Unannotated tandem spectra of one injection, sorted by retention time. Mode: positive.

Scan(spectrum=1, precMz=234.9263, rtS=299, m_z=np.array([40.9622, 69.0620, 83.0922, 84.0519, 94.9300, 129.1217, 136.9485, 176.8822, 178.8784, 228.1307]), relInt=np.array([50.0, 25.0, 21.4, 21.4, 50.0, 25.0, 25.0, 75.0, 100.0, 25.0]))

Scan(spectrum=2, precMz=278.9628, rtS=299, m_z=np.array([57.0711, 149.0270, 178.8784, 201.0534]), relInt=np.array([9.5, 100.0, 12.5, 9.8]))

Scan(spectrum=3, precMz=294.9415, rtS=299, m_z=np.array([40.9649, 57.0701, 72.0329, 94.9314, 101.0617, 101.9027, 136.9436, 149.0287, 176.8804, 178.8803]), relInt=np.array([33.3, 100.0, 33.3, 33.3, 33.3, 33.3, 100.0, 100.0, 66.7, 100.0]))

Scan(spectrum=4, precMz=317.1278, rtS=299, m_z=np.array([105.9658, 136.9453, 147.0776, 176.8804, 178.8803, 194.1296, 194.8960, 199.0597, 200.0543, 306.2997]), relInt=np.array([12.0, 12.0, 12.0, 70.8, 100.0, 10.3, 10.3, 10.3, 10.3, 12.0]))

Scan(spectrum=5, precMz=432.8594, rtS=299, m_z=np.array([94.9300, 117.0967, 136.9502, 138.9441, 150.1960, 176.8822, 178.8803, 192.9155, 236.8907, 334.8034]), relInt=np.array([7.1, 3.6, 3.6, 3.6, 3.6, 100.0, 10.7, 7.1, 17.8, 7.1]))

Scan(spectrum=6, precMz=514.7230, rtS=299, m_z=np.array([161.1178, 176.8766, 178.8784, 180.8745, 314.8017, 318.9069, 370.7648, 372.7809, 416.7480, 452.7087]), relInt=np.array([5.0, 100.0, 33.4, 5.0, 14.9, 9.9, 9.9, 9.9, 14.9, 24.8]))

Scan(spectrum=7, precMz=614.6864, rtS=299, m_z=np.array([160.9948, 176.8804, 178.8803, 276.8825, 314.8541, 316.7897, 396.8118, 452.7207, 454.7234, 508.6805]), relInt=np.array([50.0, 100.0, 50.0, 25.0, 50.0, 25.0, 50.0, 75.0, 75.0, 100.0]))

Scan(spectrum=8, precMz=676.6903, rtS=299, m_z=np.array([176.8785, 178.8803, 316.7972, 318.7939, 452.7177, 454.7054, 472.7539, 508.6931, 510.6729, 552.6913]), relInt=np.array([35.3, 21.2, 14.1, 7.1, 97.3, 67.9, 14.1, 100.0, 46.6, 21.2]))

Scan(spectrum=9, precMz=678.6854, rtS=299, m_z=np.array([110.1083, 176.8822, 178.8765, 214.9620, 273.7996, 454.7234, 456.7245, 508.6773, 510.6729, 554.6953]), relInt=np.array([7.1, 21.2, 14.1, 7.1, 7.1, 28.3, 28.3, 21.2, 100.0, 14.1]))

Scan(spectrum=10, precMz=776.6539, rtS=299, m_z=np.array([176.8785, 454.6934, 510.6793, 554.6887, 590.6393, 591.1346, 592.6322, 608.6478, 610.6777, 634.4159]), relInt=np.array([26.4, 17.6, 35.2, 17.6, 100.0, 17.6, 50.4, 60.9, 26.4, 17.6]))

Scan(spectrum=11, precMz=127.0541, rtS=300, m_z=np.array([54.0369, 81.0477]), relInt=np.array([8.0, 100.0]))

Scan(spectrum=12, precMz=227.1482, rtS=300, m_z=np.array([54.0359, 64.0616, 69.0621, 81.0464, 82.0656, 84.0804, 84.9939, 103.0096, 170.7958, 175.8802]), relInt=np.array([5.5, 5.5, 5.5, 11.0, 11.0, 100.0, 5.5, 5.5, 5.5, 5.5]))

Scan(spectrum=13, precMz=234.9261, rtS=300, m_z=np.array([40.9614, 84.0791, 112.0309, 133.9556, 136.9471, 155.0750, 156.0847, 163.8176, 176.8807, 178.8768]), relInt=np.array([66.7, 66.7, 33.3, 33.3, 100.0, 66.7, 33.3, 33.3, 66.7, 100.0]))

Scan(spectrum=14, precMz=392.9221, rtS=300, m_z=np.array([63.0934, 79.8690, 94.9288, 136.9438, 149.8107, 175.0239, 176.8788, 178.8806, 190.8931, 376.2710]), relInt=np.array([20.0, 20.0, 20.0, 100.0, 20.0, 20.0, 60.0, 40.0, 20.0, 40.0]))

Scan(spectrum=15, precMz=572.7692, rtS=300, m_z=np.array([136.9438, 176.8825, 178.8787, 278.9682, 314.8023, 332.7961, 374.8167, 376.8164, 412.7818, 430.7794]), relInt=np.array([16.2, 58.0, 16.2, 24.4, 100.0, 24.4, 24.4, 24.4, 16.2, 16.2]))

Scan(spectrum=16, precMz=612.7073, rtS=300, m_z=np.array([144.9890, 176.8825, 178.8806, 314.7998, 330.8275, 370.7817, 372.7571, 416.8893, 452.7185, 470.7310]), relInt=np.array([24.1, 48.1, 24.1, 24.1, 24.1, 24.1, 48.1, 36.1, 100.0, 36.1]))

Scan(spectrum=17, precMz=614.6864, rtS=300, m_z=np.array([49.0560, 75.0945, 176.8825, 358.8478, 374.8738, 446.7103, 452.7215, 454.7212, 472.7394, 508.6813]), relInt=np.array([12.0, 12.0, 76.9, 36.0, 24.0, 36.0, 100.0, 48.0, 24.0, 48.0]))

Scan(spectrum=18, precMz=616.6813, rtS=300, m_z=np.array([84.0031, 92.9442, 102.8713, 176.8788, 178.8787, 376.8628, 396.8153, 452.7245, 454.7062, 510.6961]), relInt=np.array([14.0, 14.0, 14.0, 42.0, 28.0, 28.0, 56.0, 28.0, 100.0, 56.0]))

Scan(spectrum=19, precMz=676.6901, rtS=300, m_z=np.array([81.9370, 176.8825, 178.8844, 372.7653, 452.7065, 454.7152, 456.7163, 508.6845, 510.6738, 552.6857]), relInt=np.array([9.9, 27.3, 9.9, 9.9, 30.2, 62.6, 9.9, 100.0, 24.8, 19.9]))

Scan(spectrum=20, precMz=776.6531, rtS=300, m_z=np.array([176.8788, 452.7275, 454.7092, 508.6972, 510.6866, 552.7187, 554.7095, 590.6335, 592.6196, 608.6801]), relInt=np.array([23.7, 11.8, 11.8, 11.8, 31.3, 11.8, 11.8, 100.0, 29.6, 44.1]))

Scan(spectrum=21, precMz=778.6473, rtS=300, m_z=np.array([176.8769, 178.8768, 234.2660, 271.1763, 512.6957, 574.6764, 590.6266, 592.6332, 594.6295, 610.6545]), relInt=np.array([19.6, 13.1, 6.5, 6.5, 13.1, 13.1, 13.1, 100.0, 19.6, 32.7]))

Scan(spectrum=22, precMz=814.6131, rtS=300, m_z=np.array([176.8788, 534.7349, 590.6574, 592.6367, 594.6295, 601.6515, 610.6719, 646.6166, 648.6230, 690.6253]), relInt=np.array([22.9, 22.9, 34.4, 63.7, 22.9, 22.9, 34.4, 100.0, 34.4, 45.9]))

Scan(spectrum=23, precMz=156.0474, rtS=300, m_z=np.array([42.0342, 43.0175, 48.0318, 49.9568, 51.9733, 53.0518, 83.0654, 93.0621, 93.9073, 99.9109]), relInt=np.array([85.7, 85.7, 85.7, 85.7, 85.7, 85.7, 100.0, 100.0, 100.0, 100.0]))

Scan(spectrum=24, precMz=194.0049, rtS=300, m_z=np.array([40.9614, 43.0166, 44.9872, 45.9872, 48.0590, 51.9328, 52.9576, 68.0498, 98.1195, 130.1156]), relInt=np.array([100.0, 42.8, 50.0, 42.8, 42.8, 42.8, 42.8, 50.0, 50.0, 50.0]))

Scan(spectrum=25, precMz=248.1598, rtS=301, m_z=np.array([85.0302, 103.0410, 144.1053]), relInt=np.array([100.0, 6.0, 4.9]))

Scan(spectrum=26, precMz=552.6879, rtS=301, m_z=np.array([64.9420, 85.0315, 94.9342, 103.0424, 176.8807, 178.8825, 248.1573, 282.1177, 452.7125, 454.7092]), relInt=np.array([20.0, 80.0, 40.0, 20.0, 100.0, 40.0, 40.0, 20.0, 99.5, 80.0]))

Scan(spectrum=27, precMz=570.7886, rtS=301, m_z=np.array([176.8844, 178.8750, 178.9802, 276.8759, 292.8665, 302.6806, 314.7923, 330.8326, 374.8167, 420.1525]), relInt=np.array([100.0, 25.6, 8.5, 25.6, 8.5, 8.5, 25.6, 34.1, 93.1, 17.0]))

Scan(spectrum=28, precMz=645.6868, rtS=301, m_z=np.array([94.9288, 176.8807, 276.8853, 405.9518, 449.9627, 458.7248, 475.7939, 477.7394, 487.8990, 555.2260]), relInt=np.array([25.0, 100.0, 25.0, 25.0, 25.0, 25.0, 25.0, 25.0, 25.0, 25.0]))

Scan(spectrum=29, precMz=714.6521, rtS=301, m_z=np.array([176.8769, 178.8768, 396.8041, 456.8154, 510.6897, 528.7687, 550.7447, 552.6923, 554.6765, 590.6506]), relInt=np.array([100.0, 75.0, 56.2, 37.5, 93.8, 56.2, 37.5, 37.5, 37.5, 75.0]))

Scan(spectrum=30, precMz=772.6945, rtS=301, m_z=np.array([176.8807, 414.7772, 452.7125, 470.7554, 508.6813, 512.7530, 550.7051, 552.6824, 568.7253, 606.6638]), relInt=np.array([34.8, 27.8, 64.6, 34.8, 53.7, 20.9, 100.0, 43.7, 45.5, 39.6]))

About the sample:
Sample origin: Homo sapiens
Instrument: ABI Sciex 6600 TripleTOF
Material: breast cancer cells
Genotype: wild type
Strain: MCF-7
This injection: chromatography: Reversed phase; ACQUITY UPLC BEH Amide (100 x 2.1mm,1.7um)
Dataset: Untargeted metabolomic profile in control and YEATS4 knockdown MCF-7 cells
